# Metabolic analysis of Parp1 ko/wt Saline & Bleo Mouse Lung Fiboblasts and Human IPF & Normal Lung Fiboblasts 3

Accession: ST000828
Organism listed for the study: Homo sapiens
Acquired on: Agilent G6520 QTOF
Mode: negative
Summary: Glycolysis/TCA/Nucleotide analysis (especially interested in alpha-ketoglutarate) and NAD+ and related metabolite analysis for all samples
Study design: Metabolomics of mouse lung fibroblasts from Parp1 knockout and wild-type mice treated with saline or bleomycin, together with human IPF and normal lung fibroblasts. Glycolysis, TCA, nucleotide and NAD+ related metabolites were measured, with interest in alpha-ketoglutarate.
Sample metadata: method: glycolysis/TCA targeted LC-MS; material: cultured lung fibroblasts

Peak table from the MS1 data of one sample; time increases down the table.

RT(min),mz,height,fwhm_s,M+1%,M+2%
11.88,171.099,6.8e2,11,-,-
11.90,116.071,9.8e2,90,-,-
11.90,227.066,6.7e2,10,-,-
11.91,154.940,1.1e3,9,-,-
11.91,203.018,9.1e2,11,-,-
11.91,152.882,7.6e2,61,-,-
11.93,268.800,8.3e2,14,-,-
11.93,256.848,6.3e2,9,-,-
11.93,249.985,6.1e2,31,-,-
11.95,253.216,6.7e2,25,-,-
11.95,150.886,5.9e2,32,-,-
11.96,299.004,1.0e3,20,-,-
11.96,257.044,6.8e2,7,-,-
11.98,208.027,8.3e2,13,-,-
12.00,183.004,5.6e2,32,-,-
12.01,198.971,5.6e2,10,-,-
12.03,222.938,1.0e3,7,-,-
12.06,1007.985,6.2e2,12,-,-
12.10,193.052,1.1e3,24,-,-
12.10,296.923,6.1e2,15,-,-
12.10,209.072,6.1e2,7,-,-
12.11,254.958,5.6e2,29,-,-
12.13,176.044,1.1e3,18,-,-
12.13,203.021,7.7e2,25,-,-
12.16,121.030,8.4e2,28,-,-
12.16,208.068,5.8e2,26,-,-
12.18,198.971,9.4e2,6,-,-
12.18,131.044,6.3e2,13,-,-
12.20,227.200,1.1e3,27,-,-
12.20,225.096,8.7e2,22,-,-
12.20,282.891,5.6e2,15,-,-
12.21,364.972,6.5e2,9,-,-
12.23,469.020,1.0e3,14,-,-
12.23,338.937,7.5e2,17,-,-
12.25,340.986,6.6e2,15,-,-
12.26,176.045,8.4e2,6,-,-
12.28,118.052,7.7e2,11,-,-
12.28,233.058,6.5e2,7,-,-
12.30,755.984,9.7e2,17,-,-
12.30,176.042,9.3e2,42,-,-
12.30,258.985,9.2e2,14,-,-
12.30,338.930,7.3e2,16,-,-
12.30,296.927,6.5e2,8,-,-
12.30,174.989,6.4e2,13,-,-
12.31,241.216,1.2e3,115,-,-
12.33,198.971,1.3e3,13,-,-
12.33,316.805,6.9e2,26,-,-
12.35,94.924,1.4e3,106,-,-
12.35,940.001,6.3e2,65,-,-
12.35,978.973,6.3e2,48,-,-
12.35,1008.007,6.1e2,7,-,-
12.36,253.216,9.3e2,38,-,-
12.36,322.966,6.9e2,23,-,-
12.38,492.986,7.6e2,17,-,-
12.40,208.933,6.9e2,55,-,-
12.40,286.973,6.5e2,10,-,-
12.41,368.973,8.4e2,17,-,-
12.41,287.142,7.6e2,15,-,-
12.41,306.936,7.5e2,36,-,-
12.43,200.887,7.8e2,74,-,-
12.43,224.933,7.7e2,16,-,-
12.43,344.930,6.7e2,7,-,-
12.43,866.003,5.6e2,66,-,-
12.45,127.001,1.2e3,75,-,-
12.45,60.017,7.4e2,60,-,-
12.45,94.979,6.5e2,30,-,-
12.45,188.939,5.7e2,23,-,-
12.46,306.025,7.5e2,16,-,-
12.46,174.990,6.0e2,8,-,-
12.48,959.977,1.1e3,56,-,-
12.48,282.894,8.6e2,14,-,-
12.48,99.006,7.4e2,91,-,-
12.49,280.893,1.0e3,41,-,-
12.49,402.974,8.7e2,30,-,-
12.49,262.930,7.8e2,25,-,-
12.49,257.045,6.6e2,21,-,-
12.49,240.880,6.4e2,24,-,-
12.53,410.985,1.6e3,57,-,-
12.53,245.041,1.4e3,33,-,-
12.53,296.925,7.2e2,13,-,-
12.53,183.006,5.8e2,36,-,-
12.53,304.854,5.8e2,7,-,-
12.54,286.972,9.9e2,8,-,-
12.56,204.970,8.0e2,24,-,-
12.56,121.032,7.1e2,19,-,-
12.58,231.063,1.1e3,33,-,-
12.58,299.003,1.1e3,54,-,-
12.58,298.921,6.3e2,27,-,-
12.58,378.938,6.0e2,7,-,-
12.60,427.015,1.1e3,51,-,-
12.60,227.200,1.1e3,21,-,-
12.60,193.051,7.9e2,16,-,-
12.60,246.899,6.0e2,9,-,-
12.61,1007.995,8.3e2,23,-,-
12.61,282.972,6.9e2,34,-,-
12.61,909.051,6.8e2,33,-,-
12.63,322.964,9.2e2,14,-,-
12.63,208.070,6.1e2,17,-,-
12.66,480.180,5.9e2,34,-,-
12.68,386.941,1.5e3,58,-,-
